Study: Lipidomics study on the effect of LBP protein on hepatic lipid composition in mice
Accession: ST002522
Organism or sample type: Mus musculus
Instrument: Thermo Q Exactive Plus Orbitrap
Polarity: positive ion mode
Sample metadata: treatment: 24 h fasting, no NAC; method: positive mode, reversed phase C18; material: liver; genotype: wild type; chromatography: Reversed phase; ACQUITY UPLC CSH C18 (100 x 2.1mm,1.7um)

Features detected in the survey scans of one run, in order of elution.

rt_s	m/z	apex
1048	832.8100	5.9e6
1048	858.8262	3.9e6
1048	429.3720	9.7e5
1049	1347.2408	2.6e6
1049	1169.0408	1.3e6
1049	1471.0284	1.1e6
1050	942.8842	1.5e7
1050	972.8929	1.3e7
1050	591.5703	1.2e7
1050	894.8445	5.8e6
1050	563.5386	3.2e6
1050	1036.9236	2.9e6
1050	848.8132	2.5e6
1050	1313.2093	2.4e6
1050	537.5234	2.2e6
1050	869.7924	2.1e6
1050	1312.2049	1.7e6
1050	880.7423	1.2e6
1050	1143.0233	1.2e6
1050	1099.9454	9.7e5
1052	565.5541	1.5e7
1052	1105.0097	7.9e6
1052	617.5866	3.8e6
1052	619.6018	2.8e6
1052	974.9512	1.9e6
1052	589.5546	1.7e6
1052	922.9151	1.7e6
1052	873.8212	1.4e6
1052	1135.9798	1.4e6
1052	899.8372	1.4e6
1052	1000.9691	1.3e6
1052	895.8067	1.1e6
1052	1018.9172	1.1e6
1052	1161.9980	1.1e6
1053	1131.0244	1.3e7
1053	1157.0401	1.2e7
1053	1184.0581	5.7e6
1053	593.5863	4.4e6
1053	992.9005	3.7e6
1053	998.9073	3.6e6
1053	912.8505	3.3e6
1053	1209.0686	2.6e6
1053	884.8406	1.8e6
1053	1078.9923	1.6e6
1053	846.8251	1.5e6
1053	1215.1182	1.2e6
1053	301.2313	1.2e6
1053	1241.1303	1.0e6
1054	886.8359	4.9e6
1054	1279.1801	1.7e6
1055	1012.9248	1.2e7
1055	968.9011	6.8e6
1055	834.8257	6.0e6
1055	1032.9887	4.3e6
1055	1006.9721	3.3e6
1055	1044.9881	2.6e6
1055	965.8522	1.2e6
1055	945.8568	1.1e6
1057	992.9555	2.7e6
1057	1038.9399	2.5e6
1057	1018.9715	2.1e6
1057	607.5664	2.1e6
1057	1125.0440	1.6e6
1057	991.8658	1.4e6
1057	1056.9890	1.3e6
1057	889.8020	1.2e6
1057	1031.9767	1.2e6
1057	913.8053	1.2e6
1058	1097.0158	4.0e6
1058	994.9146	3.3e6
1058	852.8375	2.9e6
1058	1071.0033	1.9e6
1058	1431.3027	1.4e6
1059	1089.0162	1.2e6
1060	1127.0609	1.6e7
1060	860.8416	5.5e6
1060	888.8531	1.9e6
1060	1212.9885	1.7e6
1060	903.7392	1.5e6
1060	886.8585	1.3e6
1060	836.8371	1.2e6
1062	974.9080	7.3e6
1062	1159.0551	5.5e6
1062	808.8109	2.2e6
1062	1468.0061	1.8e6
1062	645.6180	1.8e6
1062	1237.1025	1.0e6
1062	1167.0589	9.8e5
1063	619.6021	7.9e6
1063	970.9173	7.3e6
1063	1133.0401	5.3e6
1063	1000.9250	4.9e6
1063	1090.9519	4.3e6
1063	1186.0736	2.5e6
1063	976.9674	2.4e6
1063	1211.0858	1.7e6
1063	647.6335	1.4e6
1063	897.8223	1.4e6
1063	566.5579	1.3e6
1063	901.8529	1.3e6
1063	1002.9846	1.2e6
1063	1108.0269	1.0e6
1064	593.5862	9.9e6
1064	1318.0730	1.9e6
1064	950.9460	1.8e6
1065	874.8600	2.0e6
1065	1467.0033	1.9e6
1065	848.8372	1.8e6
1065	1035.0020	9.9e5
1067	996.9308	2.9e6
1067	1040.9549	2.6e6
1067	1347.2408	2.2e6
1067	1022.9448	1.3e6
1068	1014.9402	8.1e6
1068	1032.9875	1.9e6
1069	862.8571	5.6e6
1069	936.8900	5.1e6
1069	655.5446	2.4e6
1069	1091.0289	1.6e6
1069	1065.0122	1.5e6
1069	1269.0695	1.5e6
1069	1117.0437	1.0e6
1070	1193.1076	4.6e6
1070	880.8657	3.1e6
1070	922.8590	2.3e6
1070	1383.2276	1.4e6
1070	891.8193	1.2e6
1070	1409.2458	9.7e5
1072	791.6685	1.3e7
1072	953.8315	3.6e6
1072	888.8727	2.7e6
1072	896.8401	2.0e6
1072	399.3038	1.2e6
1072	998.9441	1.1e6
1073	946.9168	1.4e7
1073	1137.0300	8.2e6
1073	535.4290	8.0e6
1073	1094.9822	7.5e6
1073	1092.9673	6.6e6
1073	1165.0768	4.1e6
1073	1071.9068	2.5e6
1073	1319.0854	2.1e6
1073	1002.9393	2.0e6
1073	1307.0869	1.8e6
1073	976.9234	1.8e6
1073	298.7766	1.3e6
1073	1028.9544	1.2e6
1074	1049.9252	1.8e7
1074	972.9322	4.7e6
1074	647.6331	3.0e6
1074	1179.1022	1.5e6
1074	1282.0698	1.3e6
1074	1004.9961	1.3e6
1074	1108.9964	9.7e5
1076	894.8840	1.4e7
1076	621.6173	4.4e6
1076	1118.9953	1.0e6
1077	1090.9512	3.1e6
1077	537.4446	1.7e6
1077	876.8763	1.7e6
1077	285.2570	1.6e6
1077	444.3743	1.0e6
1077	850.8584	9.8e5
1078	990.9403	4.9e6
1078	1097.0100	4.6e6
1078	1016.9559	3.6e6
1078	1042.9716	2.9e6
1078	1271.0854	2.0e6
1078	1385.2499	1.3e6
1078	1297.0999	1.1e6
1079	1191.0979	2.2e6
1079	1080.9660	1.9e6
1079	965.9246	1.3e6
1079	1246.0733	1.1e6
1081	890.8877	3.4e6
1081	1121.0173	1.9e6
1081	908.8991	1.5e6
1082	1261.1696	1.1e7
1082	1083.0067	2.0e6
1082	864.8732	1.1e6
1082	1057.9911	1.0e6
1083	1109.0199	5.0e6
1083	1064.9359	3.3e6
1083	974.9474	3.2e6
1085	1095.9862	7.1e6
1085	1246.1581	6.3e6
1085	1179.0748	4.2e6
1085	1090.9514	4.2e6
1085	315.7917	3.6e6
1085	316.0424	3.5e6
1085	1175.0465	2.9e6
1085	949.9353	2.5e6
1085	1123.0181	2.2e6
1085	1149.0417	2.1e6
1085	1233.1387	2.0e6
1085	1077.9559	1.7e6
1085	315.8034	1.4e6
1085	316.0541	1.3e6
1085	1147.0333	1.2e6
1085	1135.0188	1.1e6
